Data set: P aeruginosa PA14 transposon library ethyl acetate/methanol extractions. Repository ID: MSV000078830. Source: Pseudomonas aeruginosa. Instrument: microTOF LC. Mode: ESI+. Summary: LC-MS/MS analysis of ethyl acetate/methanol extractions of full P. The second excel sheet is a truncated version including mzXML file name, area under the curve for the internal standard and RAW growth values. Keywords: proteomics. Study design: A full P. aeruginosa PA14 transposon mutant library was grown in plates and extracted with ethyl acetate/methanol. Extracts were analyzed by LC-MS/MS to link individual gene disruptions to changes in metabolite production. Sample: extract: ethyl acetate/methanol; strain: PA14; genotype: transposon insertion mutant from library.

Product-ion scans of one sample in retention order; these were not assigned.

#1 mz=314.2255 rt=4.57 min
mz,intensity
158.064,23
159.071,100
160.076,30
162.059,16
171.067,13
172.076,80
173.081,27
175.066,68
176.077,19
184.079,38
185.084,19
188.072,25
196.082,23
197.083,17
198.096,15
210.099,15
296.201,26
312.196,18

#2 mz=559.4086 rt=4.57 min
mz,intensity
159.059,5
187.098,5
266.280,4
270.189,34
271.199,6
272.204,100
273.209,17
274.185,9
284.201,5
288.199,83
289.199,17
298.215,7
299.243,4
327.399,5
363.045,6
453.304,5

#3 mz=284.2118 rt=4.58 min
mz,intensity
146.062,26
147.071,18
158.063,7
159.070,49
162.061,13
172.075,8
174.057,9
175.066,100
176.074,8
184.077,33
185.085,18
186.061,70
188.073,11
189.073,6
198.097,10
200.072,13
202.088,17
228.147,6

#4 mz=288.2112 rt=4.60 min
mz,intensity
146.062,4
147.072,5
158.063,8
159.072,100
160.075,8
162.058,23
172.080,22
175.067,36
176.072,7
186.094,30
188.074,8
286.188,10

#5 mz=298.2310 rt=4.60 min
mz,intensity
158.063,4
159.072,100
160.076,17
172.080,68
173.085,13
184.079,7
186.094,7
198.094,9
296.204,17

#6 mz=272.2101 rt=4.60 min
mz,intensity
146.068,6
158.061,7
159.071,84
160.079,14
161.051,5
168.085,14
172.079,61
173.083,17
175.065,34
181.990,5
184.079,95
185.085,29
186.057,64
188.076,15
200.078,9
201.086,7
202.091,6
270.189,100

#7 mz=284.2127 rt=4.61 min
mz,intensity
146.062,28
147.072,13
159.070,28
172.078,24
174.057,21
175.066,100
176.070,10
183.078,4
184.077,17
185.084,15
186.060,60
187.065,5
188.074,39
189.078,5
198.090,11
200.071,17
202.092,10
212.104,5

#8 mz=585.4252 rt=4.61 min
mz,intensity
172.076,8
288.197,43
289.201,9
296.202,13
297.204,5
298.217,100
299.221,16
300.226,7

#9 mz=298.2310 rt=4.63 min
mz,intensity
159.071,99
160.075,13
172.079,100
173.085,23
183.070,4
184.078,7
185.086,5
186.091,5
198.095,7
210.095,5
296.200,17

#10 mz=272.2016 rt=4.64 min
mz,intensity
146.064,7
159.070,40
160.077,7
170.060,2
172.079,21
173.088,4
175.065,18
176.069,3
183.075,3
184.078,24
185.083,11
186.061,18
187.061,8
198.097,3
199.094,4
202.091,4
270.187,23
272.200,100

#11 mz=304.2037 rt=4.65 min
mz,intensity
69.074,11
147.071,13
158.067,11
162.055,11
169.097,11
175.065,70
176.071,11
186.093,20
188.070,15
191.060,15
200.116,12
202.049,23
213.239,10
228.098,13
242.836,12
286.186,12
301.191,20
302.205,100

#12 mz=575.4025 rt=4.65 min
mz,intensity
174.064,5
286.185,32
287.181,10
288.198,100
289.198,36
314.209,7

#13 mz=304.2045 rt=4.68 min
mz,intensity
146.058,10
147.070,9
159.072,9
162.060,8
173.082,10
174.056,9
175.067,100
176.066,17
186.081,7
188.073,10
188.137,7
192.065,6
200.070,8
202.081,12
214.092,6
217.084,6
284.202,9
302.208,41

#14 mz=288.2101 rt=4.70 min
mz,intensity
146.063,10
147.071,14
159.072,5
174.058,5
175.067,100
176.069,12
186.059,32
187.062,4
188.074,25
189.080,7
202.088,4
286.186,49

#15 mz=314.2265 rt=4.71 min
mz,intensity
158.061,20
159.071,100
160.075,25
162.058,18
172.079,71
173.082,12
174.059,14
175.063,28
176.074,13
184.079,56
185.083,20
186.092,15
188.073,25
196.080,17
197.088,12
198.095,18
200.103,13
216.105,17

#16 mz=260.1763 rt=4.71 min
mz,intensity
132.085,8
142.060,6
146.060,22
148.075,7
158.117,7
159.072,5
160.038,6
162.068,7
174.064,5
175.063,100
175.936,6
176.074,20
200.070,5
201.081,9
202.095,5
242.151,5
244.149,5
258.163,12

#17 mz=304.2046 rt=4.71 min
mz,intensity
84.088,7
159.071,46
160.073,9
162.063,8
174.059,6
175.066,100
176.073,7
178.052,6
186.027,7
186.099,20
188.072,6
202.091,8
208.101,6
214.086,6
228.098,6
230.124,6
286.182,10
302.214,55

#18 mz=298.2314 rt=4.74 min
mz,intensity
145.055,4
158.063,6
159.071,100
160.075,8
172.079,75
173.085,18
184.079,6
185.083,4
186.095,7
198.094,7
210.095,5
296.204,21

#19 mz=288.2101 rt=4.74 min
mz,intensity
146.064,15
147.070,15
159.070,5
175.066,100
176.070,13
186.058,37
187.060,5
188.073,25
189.079,6
200.074,6
202.090,6
286.186,62

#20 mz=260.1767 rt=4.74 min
mz,intensity
93.058,9
104.051,8
133.054,8
146.069,10
147.077,13
148.079,12
159.068,18
162.060,13
172.947,10
174.056,19
175.063,100
176.066,41
186.058,26
188.067,21
189.074,13
227.146,8
258.153,21
258.280,12

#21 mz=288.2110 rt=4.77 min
mz,intensity
146.064,8
147.071,15
175.067,100
176.069,13
186.059,14
188.074,27
189.079,6
286.187,16

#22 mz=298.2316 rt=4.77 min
mz,intensity
159.071,88
160.075,13
172.079,100
173.084,22
184.077,7
186.094,6
198.092,9
296.205,5

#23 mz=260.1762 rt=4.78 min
mz,intensity
146.055,14
147.072,17
159.067,18
175.062,100
176.068,14
186.061,25
187.066,12
188.066,35
189.074,24
200.106,14
214.120,17
218.121,16
258.152,14

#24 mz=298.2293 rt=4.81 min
mz,intensity
145.053,13
159.071,86
160.072,30
172.079,70
173.085,19
174.060,13
175.065,24
183.071,23
184.076,25
185.086,20
186.091,12
196.081,14
197.086,11
198.092,12
210.095,37
211.097,16
212.103,11
296.203,100

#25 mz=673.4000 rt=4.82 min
mz,intensity
85.032,8
169.054,19
188.050,9
211.132,16
288.201,9
315.108,100
316.103,19
333.123,18
357.176,10
381.265,73
382.255,12
415.220,10
427.229,12
445.966,9
503.253,12
527.308,26
528.320,11
660.312,13

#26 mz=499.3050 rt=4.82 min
mz,intensity
169.039,7
183.100,42
211.128,19
249.184,8
268.175,9
289.188,7
314.225,7
329.163,48
353.231,100
354.225,7
357.189,19
358.186,9
383.223,7
399.195,9
408.211,8
423.141,8
468.272,11
493.485,9

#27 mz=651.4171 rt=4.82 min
mz,intensity
85.030,6
97.067,7
107.090,5
111.045,7
111.120,7
135.120,31
147.070,7
153.060,5
153.130,100
154.133,5
157.053,7
171.067,11
171.140,98
172.146,5
189.152,19
239.095,9
275.113,6
293.126,6

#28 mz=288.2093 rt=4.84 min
mz,intensity
146.063,15
147.071,15
159.070,6
174.059,8
175.066,99
176.071,16
186.058,60
187.060,12
188.073,31
189.079,7
200.075,8
202.087,9
286.186,100

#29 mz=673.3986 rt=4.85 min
mz,intensity
147.080,7
211.130,7
213.087,6
238.938,6
245.049,5
315.108,65
316.112,9
333.121,11
357.190,18
381.264,100
382.268,15
385.222,6
503.243,22
504.251,6
527.319,12
528.322,10
533.764,6
546.325,6

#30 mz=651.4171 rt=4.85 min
mz,intensity
85.029,6
111.044,6
129.055,6
135.117,17
153.057,5
153.129,100
154.057,4
154.133,13
171.140,82
172.143,9
189.150,6
201.080,4
213.080,5
239.097,9
257.106,9
275.116,5

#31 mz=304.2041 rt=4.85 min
mz,intensity
91.053,8
146.065,7
147.064,14
159.070,47
160.070,12
161.085,7
162.057,9
172.080,21
174.059,11
175.063,29
176.071,15
186.095,15
187.098,5
188.072,9
202.091,12
242.111,7
301.245,22
302.213,100

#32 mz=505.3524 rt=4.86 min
mz,intensity
83.090,10
95.086,14
98.074,8
107.090,7
122.911,5
135.121,43
153.132,100
154.143,5
171.138,25
216.121,6
230.057,7
240.092,6
302.030,5
307.169,5
384.159,6
385.159,5
396.106,5
503.288,7

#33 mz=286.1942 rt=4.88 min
mz,intensity
146.062,12
147.070,9
174.058,9
175.067,58
176.069,7
186.059,100
187.062,11
188.074,25
200.074,10
202.090,7

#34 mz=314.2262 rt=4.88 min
mz,intensity
146.064,22
147.068,7
158.059,8
159.072,51
160.074,9
172.075,35
174.059,21
175.066,100
176.069,12
184.073,16
186.065,13
188.073,51
189.079,17
198.096,15
202.090,8
216.111,7
296.201,11
312.234,37

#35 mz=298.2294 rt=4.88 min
mz,intensity
159.071,100
160.076,14
168.083,11
172.079,57
173.085,20
183.069,5
184.077,62
185.085,27
186.094,17
193.872,4
198.095,7
199.101,9
210.093,7
296.208,22

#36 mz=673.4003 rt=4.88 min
mz,intensity
157.021,6
211.133,7
229.074,8
263.049,6
273.316,6
315.108,76
316.122,7
333.121,8
357.181,10
381.262,100
382.261,16
503.243,23
504.247,9
527.324,42
528.325,11
537.211,6
559.634,6
576.389,8

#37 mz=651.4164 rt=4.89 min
mz,intensity
135.118,26
153.130,96
154.131,10
171.141,100
172.146,10
189.149,10
195.067,5
201.079,4
239.095,13
257.104,5
275.121,9
293.123,7
341.271,5

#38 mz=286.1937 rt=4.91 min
mz,intensity
146.062,11
147.070,7
174.056,8
175.066,42
176.069,6
186.059,100
187.060,13
188.073,18
200.074,7
201.079,6
202.089,7

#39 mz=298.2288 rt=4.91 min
mz,intensity
146.061,4
158.062,7
159.071,70
160.075,10
168.084,13
169.085,5
172.078,47
173.085,14
175.066,8
183.072,8
184.078,100
185.086,35
186.090,22
198.096,12
210.093,21
211.097,7
296.203,33

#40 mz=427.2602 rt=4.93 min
mz,intensity
90.907,5
98.991,7
133.068,6
184.085,5
258.158,5
280.197,6
286.187,6
308.030,5
314.139,6
325.180,100
326.181,22
384.009,5

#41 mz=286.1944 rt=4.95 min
mz,intensity
146.064,11
147.072,9
174.057,8
175.065,50
176.068,4
186.058,100
187.061,13
188.073,19
189.077,4
200.076,8
201.082,4
202.091,7

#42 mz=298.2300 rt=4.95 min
mz,intensity
130.071,4
159.071,100
160.073,7
168.084,10
172.079,60
173.085,5
183.072,4
184.080,76
185.085,43
186.094,23
198.094,9
210.094,19
211.101,6
296.202,26

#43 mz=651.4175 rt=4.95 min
mz,intensity
97.066,5
109.104,5
135.119,24
153.057,5
153.130,100
154.134,8
171.069,5
171.141,79
172.146,6
189.151,11
239.094,7
275.117,7
293.126,6

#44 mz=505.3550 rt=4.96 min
mz,intensity
73.034,6
83.086,17
84.018,11
93.077,7
95.089,7
97.067,6
99.080,6
107.083,11
111.081,7
112.121,10
135.119,16
153.129,100
154.131,8
171.139,74
173.141,8
197.151,8
237.041,7
263.107,7

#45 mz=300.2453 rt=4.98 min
mz,intensity
159.071,53
160.075,5
172.079,29
173.084,8
184.079,30
185.085,14
186.093,7
298.220,100

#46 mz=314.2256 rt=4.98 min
mz,intensity
146.063,39
147.068,7
159.069,60
160.073,10
162.059,17
172.080,38
174.062,14
175.065,100
176.068,11
184.078,17
185.084,9
186.091,21
188.073,50
189.077,17
198.094,35
200.078,8
212.112,8
312.231,51

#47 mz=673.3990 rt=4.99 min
mz,intensity
147.064,11
161.137,11
169.047,9
179.146,11
211.142,19
269.106,11
315.103,67
333.109,14
357.192,9
381.260,100
382.268,21
392.146,9
483.175,8
503.247,39
504.247,14
525.156,11
527.318,42
543.290,8

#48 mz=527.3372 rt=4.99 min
mz,intensity
173.015,4
187.059,8
203.093,5
211.134,36
212.138,6
242.161,5
244.139,4
274.898,5
276.157,4
338.165,4
339.209,6
357.189,100
358.192,8
379.265,4
381.259,41
382.268,15
383.260,5

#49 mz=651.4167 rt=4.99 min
mz,intensity
97.067,8
111.088,10
112.058,8
129.057,13
135.119,25
153.063,8
153.129,100
154.132,14
163.060,8
171.142,66
180.112,8
181.162,9
189.155,9
199.168,12
201.082,12
275.118,8
293.120,14
327.260,8

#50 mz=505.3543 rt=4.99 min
mz,intensity
85.026,7
93.071,5
107.094,9
111.084,6
135.122,45
136.122,8
136.927,5
153.130,100
154.134,19
171.142,73
172.142,8
181.157,6
185.819,6
189.148,8
195.098,5
217.041,6
298.210,6
303.017,5

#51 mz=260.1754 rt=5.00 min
mz,intensity
119.076,8
133.054,10
146.064,34
147.075,22
159.072,26
160.078,9
163.060,9
175.066,100
176.088,9
177.062,12
185.072,14
186.054,18
187.063,11
188.072,15
191.042,8
201.109,13
242.151,12
258.175,10

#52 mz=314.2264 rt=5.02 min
mz,intensity
146.062,35
147.068,11
158.064,8
159.071,67
160.076,5
162.057,12
172.079,31
173.083,6
174.058,19
175.066,100
176.071,20
184.080,11
186.083,6
188.073,49
189.080,13
198.092,21
202.088,7
312.235,61

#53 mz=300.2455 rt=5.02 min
mz,intensity
159.070,54
160.075,6
168.084,4
172.078,33
173.084,12
184.078,38
185.084,16
186.094,9
298.220,100

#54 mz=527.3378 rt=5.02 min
mz,intensity
169.044,6
187.063,22
211.133,49
212.064,6
260.169,7
265.127,6
300.238,7
314.213,6
321.166,8
341.149,6
356.179,6
357.191,70
358.201,24
381.259,100
382.263,10
439.251,7
445.279,6
525.286,7

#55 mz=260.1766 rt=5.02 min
mz,intensity
146.067,9
147.067,23
148.110,6
151.033,7
174.063,8
175.066,100
176.064,16
186.059,11
188.067,15
207.100,7
214.120,10
229.004,7

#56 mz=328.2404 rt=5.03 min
mz,intensity
158.068,10
159.069,41
161.085,10
163.043,9
172.076,61
172.948,11
173.076,45
174.052,16
175.053,11
176.071,20
185.081,12
186.097,21
199.098,9
200.110,10
216.102,9
228.098,9
325.233,10
326.250,100

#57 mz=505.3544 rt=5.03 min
mz,intensity
95.085,8
97.067,4
109.104,8
111.120,6
135.117,16
153.131,100
154.134,5
171.140,40
172.147,5

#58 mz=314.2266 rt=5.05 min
mz,intensity
146.063,30
147.069,12
158.064,7
159.071,71
160.074,10
162.059,15
172.080,40
173.085,5
174.058,29
175.066,100
176.069,10
184.080,14
186.081,7
188.074,53
189.079,12
198.093,14
202.087,11
312.234,46

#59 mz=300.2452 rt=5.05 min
mz,intensity
159.072,41
160.076,6
172.079,21
173.084,9
184.080,28
185.086,20
186.092,5
198.095,4
298.219,100

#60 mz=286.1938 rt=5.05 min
mz,intensity
146.062,13
147.069,9
172.077,6
174.060,10
175.066,58
176.072,9
186.059,100
187.060,14
188.074,19
189.079,9
200.079,5
201.083,9
202.089,9

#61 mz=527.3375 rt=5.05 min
mz,intensity
169.049,10
187.056,10
211.134,48
212.142,10
230.115,4
259.152,4
305.132,5
349.154,6
357.191,47
358.199,9
359.194,7
381.264,100
382.271,14
383.261,8
397.220,4
423.277,4

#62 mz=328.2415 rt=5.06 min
mz,intensity
146.081,7
158.059,12
159.071,41
160.075,13
162.054,12
172.079,75
173.084,10
175.065,23
184.082,12
188.074,6
198.102,7
200.104,10
202.086,15
210.089,7
212.111,10
217.103,6
325.234,8
326.253,100

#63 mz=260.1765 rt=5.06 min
mz,intensity
146.057,13
147.070,44
158.061,13
159.064,9
162.052,13
168.087,11
173.074,10
174.061,8
175.065,100
176.072,29
186.093,12
188.076,17
189.080,13
222.122,9
230.047,10
244.149,13
258.148,10

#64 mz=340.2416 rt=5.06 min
mz,intensity
146.062,30
153.155,28
156.080,25
157.085,24
158.064,49
159.070,100
160.071,32
161.080,24
168.096,24
183.066,48
196.084,44
198.097,82
200.102,58
232.092,31
238.122,53
247.116,31
265.138,31
322.218,32

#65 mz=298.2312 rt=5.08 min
mz,intensity
159.071,74
160.075,5
168.084,9
172.079,51
173.086,7
184.080,100
185.087,46
186.094,17
198.095,9

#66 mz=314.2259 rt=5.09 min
mz,intensity
146.064,19
147.071,17
158.061,7
159.072,46
160.075,6
162.059,11
172.079,8
174.060,18
175.067,100
176.072,22
186.084,7
188.074,44
189.081,17
192.075,5
200.078,7
202.085,8
245.112,8
312.202,14

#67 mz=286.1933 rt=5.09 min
mz,intensity
130.071,5
146.063,12
147.071,7
156.080,6
172.077,7
174.061,9
175.067,99
176.078,6
186.060,100
187.059,7
188.073,22
189.088,4
200.073,11
201.074,8
202.087,10
214.098,4
216.103,7
230.031,5

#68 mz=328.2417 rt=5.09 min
mz,intensity
130.064,6
159.070,28
160.076,10
162.058,7
172.078,64
173.086,13
175.065,4
176.072,5
184.080,5
186.099,9
198.092,9
199.097,5
200.107,5
214.135,5
226.120,5
310.225,4
326.253,100
328.240,38

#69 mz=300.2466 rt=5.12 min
mz,intensity
159.072,100
160.075,12
168.088,5
172.079,71
173.084,13
184.080,30
185.086,21
186.092,13
298.221,83

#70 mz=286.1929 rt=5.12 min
mz,intensity
146.063,13
147.066,15
172.075,6
174.060,10
175.065,63
176.074,10
186.059,100
187.065,11
188.073,24
189.077,7
198.122,5
200.078,9
201.078,7
202.089,16

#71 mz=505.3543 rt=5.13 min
mz,intensity
83.086,5
97.067,10
135.119,28
153.130,100
154.135,14
171.141,39

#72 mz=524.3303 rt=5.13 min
mz,intensity
89.063,11
95.093,7
135.121,10
153.132,37
159.000,10
171.145,13
185.160,8
187.060,17
211.134,54
225.029,7
263.035,12
305.143,15
357.190,68
381.261,100
382.255,11
383.448,14
423.076,12
423.260,8

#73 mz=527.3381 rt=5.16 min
mz,intensity
153.124,5
158.992,4
182.997,5
187.061,15
188.064,5
211.132,86
212.145,10
229.140,4
269.107,6
281.129,5
287.129,7
301.134,6
357.191,100
358.197,10
381.263,86
382.269,21
397.227,6
415.236,7

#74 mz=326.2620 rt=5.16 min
mz,intensity
158.063,5
159.071,53
160.078,20
172.078,94
173.085,17
183.074,13
184.079,24
185.089,12
186.092,10
196.076,4
198.094,39
199.101,21
200.107,4
214.123,5
324.234,100
